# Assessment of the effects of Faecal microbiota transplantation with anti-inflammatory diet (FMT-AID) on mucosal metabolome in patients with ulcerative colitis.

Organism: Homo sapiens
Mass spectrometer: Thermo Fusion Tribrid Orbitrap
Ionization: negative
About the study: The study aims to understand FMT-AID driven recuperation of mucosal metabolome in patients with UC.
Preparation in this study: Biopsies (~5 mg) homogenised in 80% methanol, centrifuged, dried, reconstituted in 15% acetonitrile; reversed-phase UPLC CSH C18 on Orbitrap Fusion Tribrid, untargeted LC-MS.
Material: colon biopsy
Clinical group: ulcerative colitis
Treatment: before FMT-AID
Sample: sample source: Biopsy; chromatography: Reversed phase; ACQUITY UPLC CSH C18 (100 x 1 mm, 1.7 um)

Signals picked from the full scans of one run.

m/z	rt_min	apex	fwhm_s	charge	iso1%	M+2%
379.839	0.41	7.4e3	7	-	-	-
406.813	0.41	7.3e3	12	-	-	-
235.933	0.41	6.9e3	9	-	-	-
482.812	0.41	6.8e3	11	-	-	-
114.934	0.44	8.9e4	21	-	-	-
99.926	0.44	4.9e4	21	-	-	-
246.887	0.44	3.8e4	21	-	-	-
134.895	0.44	3.6e4	14	-	-	-
291.884	0.44	2.7e4	21	-	-	-
116.921	0.44	2.6e4	18	-	-	-
91.012	0.44	2.1e4	18	-	-	-
118.933	0.44	1.6e4	20	-	-	-
143.935	0.44	1.5e4	20	-	-	-
136.892	0.44	1.2e4	21	-	-	-
116.915	0.44	1.2e4	20	-	-	-
268.869	0.44	1.2e4	23	-	-	-
231.871	0.44	1.1e4	20	-	-	-
286.912	0.44	6.7e3	14	-	-	-
259.910	0.44	6.2e3	16	-	-	-
225.897	0.47	7.6e4	20	-	-	-
101.934	0.47	2.4e4	18	-	-	-
145.923	0.47	2.1e4	16	-	-	-
130.944	0.47	1.8e4	14	-	-	-
113.926	0.47	1.2e4	16	-	-	-
98.939	0.47	9.0e3	18	-	-	-
132.923	0.49	9.3e4	14	-	-	-
402.916	0.49	5.7e4	7	-	-	-
386.940	0.49	4.6e4	7	-	-	-
371.901	0.52	8.0e4	7	-	-	-
254.917	0.52	3.1e4	11	-	-	-
439.888	0.52	2.7e4	7	-	-	-
91.006	0.55	3.3e4	16	-	-	-
157.012	0.58	6.6e4	9	-	-	-
213.086	0.58	4.4e4	7	-	-	-
377.067	0.61	5.0e4	11	-	-	-
91.013	0.64	3.0e4	23	-	-	-
255.072	0.67	7.3e4	9	-	-	-
173.538	0.67	5.7e4	18	-	-	-
147.066	0.67	4.1e4	7	-	-	-
315.095	0.70	8.7e4	9	-	-	-
124.010	0.70	7.4e4	7	-	-	-
307.151	0.70	6.7e4	9	-	-	-
372.116	0.70	3.1e4	9	-	-	-
266.005	0.73	9.4e4	7	-	-	-
250.093	0.73	9.0e4	7	-	-	-
164.039	0.73	9.0e4	7	-	-	-
261.038	0.73	8.8e4	5	-	-	-
405.092	0.73	7.4e4	7	-	-	-
132.046	0.73	5.1e4	7	-	-	-
111.009	0.73	5.0e4	18	-	-	-
85.029	0.73	4.9e4	9	-	-	-
546.090	0.73	4.1e4	7	-	-	-
264.041	0.73	3.8e4	7	-	-	-
176.056	0.73	2.8e4	18	-	-	-
215.905	0.76	9.2e4	5	-	-	-
261.073	0.76	8.9e4	12	-	-	-
356.120	0.76	7.5e4	9	-	-	-
217.902	0.76	6.2e4	5	-	-	-
274.141	0.76	5.2e4	7	-	-	-
221.067	0.76	5.0e4	7	-	-	-
103.004	0.76	4.9e4	16	-	-	-
229.047	0.76	3.8e4	7	-	-	-
132.868	0.76	3.0e4	14	-	-	-
404.105	0.76	2.8e4	7	-	-	-
217.012	0.76	2.8e4	14	-	-	-
293.028	0.76	2.4e4	9	-	-	-
190.072	0.76	2.1e4	7	-	-	-
781.204	0.79	9.6e4	7	-	-	-
301.044	0.79	7.3e4	7	-	-	-
290.100	0.79	7.3e4	5	-	-	-
435.045	0.79	6.9e4	5	-	-	-
650.216	0.79	6.2e4	7	-	-	-
164.836	0.79	5.4e4	12	-	-	-
497.045	0.79	5.3e4	7	-	-	-
185.057	0.79	4.8e4	5	-	-	-
137.034	0.79	3.7e4	7	-	-	-
523.076	0.79	3.7e4	7	-	-	-
437.042	0.79	3.7e4	7	-	-	-
559.045	0.79	3.5e4	7	-	-	-
320.110	0.79	3.4e4	9	-	-	-
220.083	0.79	3.2e4	11	-	-	-
161.850	0.79	2.4e4	7	-	-	-
466.036	0.82	7.6e4	9	-	-	-
610.167	0.82	6.3e4	7	-	-	-
217.083	0.82	4.3e4	7	-	-	-
521.068	0.82	4.2e4	7	-	-	-
370.055	0.82	4.0e4	7	-	-	-
91.005	0.82	2.5e4	7	-	-	-
149.045	0.85	6.1e4	11	-	-	-
202.996	0.85	3.9e4	7	-	-	-
223.046	0.85	3.9e4	18	-	-	-
247.094	0.85	3.8e4	9	-	-	-
621.098	0.85	3.2e4	7	-	-	-
470.058	0.85	2.7e4	7	-	-	-
447.063	0.85	2.7e4	7	-	-	-
642.166	0.85	1.9e4	9	-	-	-
580.165	0.85	1.8e4	7	-	-	-
585.144	0.88	9.1e4	7	-	-	-
797.094	0.88	5.4e4	7	-	-	-
66.793	0.88	5.3e4	7	-	-	-
721.098	0.88	4.5e4	7	-	-	-
659.098	0.88	4.2e4	7	-	-	-
96.980	0.88	4.1e4	18	-	-	-
713.200	0.88	3.8e4	7	-	-	-
365.049	0.88	3.7e4	12	-	-	-
390.081	0.88	3.7e4	14	-	-	-
260.072	0.88	3.6e4	7	-	-	-
597.098	0.88	3.2e4	7	-	-	-
419.068	0.88	2.9e4	7	-	-	-
500.126	0.88	2.8e4	9	-	-	-
383.047	0.88	2.5e4	7	-	-	-
568.129	0.88	2.4e4	9	-	-	-
342.071	0.88	2.2e4	14	-	-	-
194.952	0.88	1.8e4	9	-	-	-
183.007	0.88	1.5e4	14	-	-	-
289.033	0.91	8.8e4	30	-	-	-
253.050	0.91	8.6e4	25	-	-	-
180.900	0.91	6.4e4	14	-	-	-
291.013	0.91	4.6e4	11	-	-	-
96.972	0.91	4.5e4	12	-	-	-
273.002	0.91	4.5e4	9	-	-	-
177.040	0.91	4.1e4	28	-	-	-
199.969	0.91	4.1e4	35	-	-	-
192.034	0.91	4.1e4	9	-	-	-
261.002	0.91	3.9e4	11	-	-	-
167.837	0.91	3.7e4	16	-	-	-
401.057	0.91	3.4e4	7	-	-	-
167.997	0.91	2.8e4	23	-	-	-
148.033	0.91	2.7e4	18	-	-	-
290.011	0.91	2.4e4	11	-	-	-
96.972	0.91	2.2e4	9	-	-	-
194.976	0.91	2.1e4	18	-	-	-
178.940	0.91	2.0e4	19	-	-	-
245.007	0.91	1.9e4	9	-	-	-
343.020	0.91	1.8e4	18	-	-	-
138.890	0.91	1.7e4	25	-	-	-
207.015	0.91	1.6e4	9	-	-	-
366.027	0.91	1.3e4	9	-	-	-
333.895	0.91	1.1e4	30	-	-	-
283.061	0.91	1.1e4	16	-	-	-
336.016	0.91	1.1e4	18	-	-	-
319.812	0.94	9.6e4	12	-	-	-
229.012	0.94	9.1e4	37	-	-	-
381.812	0.94	8.4e4	11	-	-	-
390.900	0.94	7.6e4	9	-	-	-
406.067	0.94	6.7e4	9	-	-	-
252.905	0.94	6.5e4	11	-	-	-
196.951	0.94	6.4e4	12	-	-	-
321.809	0.94	6.0e4	12	-	-	-
198.918	0.94	6.0e4	11	-	-	-
504.053	0.94	5.8e4	11	-	-	-
98.974	0.94	5.7e4	30	-	-	-
208.962	0.94	5.5e4	23	-	-	-
252.989	0.94	5.0e4	21	-	-	-
152.002	0.94	5.0e4	18	-	-	-
122.976	0.94	4.9e4	11	-	-	-
268.870	0.94	4.6e4	11	-	-	-
159.965	0.94	4.3e4	11	-	-	-
197.895	0.94	4.0e4	14	-	-	-
126.980	0.94	3.9e4	41	-	-	-
290.088	0.94	3.6e4	23	-	-	-
330.871	0.94	3.3e4	9	-	-	-
154.869	0.94	3.2e4	14	-	-	-
326.989	0.94	3.2e4	23	-	-	-
454.977	0.94	3.0e4	11	-	-	-
169.834	0.94	2.9e4	19	-	-	-
231.863	0.94	2.6e4	16	-	-	-
140.986	0.94	2.6e4	37	-	-	-
383.809	0.94	2.5e4	18	-	-	-
387.010	0.94	2.5e4	12	-	-	-
294.928	0.94	2.4e4	11	-	-	-
428.848	0.94	2.3e4	7	-	-	-
162.957	0.94	2.1e4	11	-	-	-
428.058	0.94	2.0e4	16	-	-	-
319.044	0.94	1.9e4	32	-	-	-
341.005	0.94	1.9e4	23	-	-	-
286.843	0.94	1.8e4	9	-	-	-
116.921	0.94	1.8e4	7	-	-	-
158.925	0.94	1.7e4	11	-	-	-
143.970	0.94	1.7e4	14	-	-	-
101.934	0.94	1.6e4	7	-	-	-
270.867	0.94	1.6e4	23	-	-	-
284.843	0.94	1.6e4	21	-	-	-
283.835	0.94	1.5e4	9	-	-	-
305.813	0.94	1.4e4	14	-	-	-
154.975	0.94	1.3e4	66	-	-	-
149.009	0.94	1.3e4	23	-	-	-
132.963	0.94	1.3e4	18	-	-	-
210.029	0.94	1.2e4	9	-	-	-
711.221	0.94	1.2e4	7	-	-	-
124.991	0.94	1.1e4	21	-	-	-
171.832	0.94	1.1e4	9	-	-	-
261.805	0.97	6.5e4	27	-	-	-
172.842	0.97	5.5e4	11	-	-	-
96.971	0.97	5.3e4	25	-	-	-
298.911	0.97	3.7e4	11	-	-	-
209.808	0.97	3.4e4	11	-	-	-
388.065	0.97	3.4e4	14	-	-	-
326.065	0.97	3.1e4	18	-	-	-
118.948	0.97	2.8e4	30	-	-	-
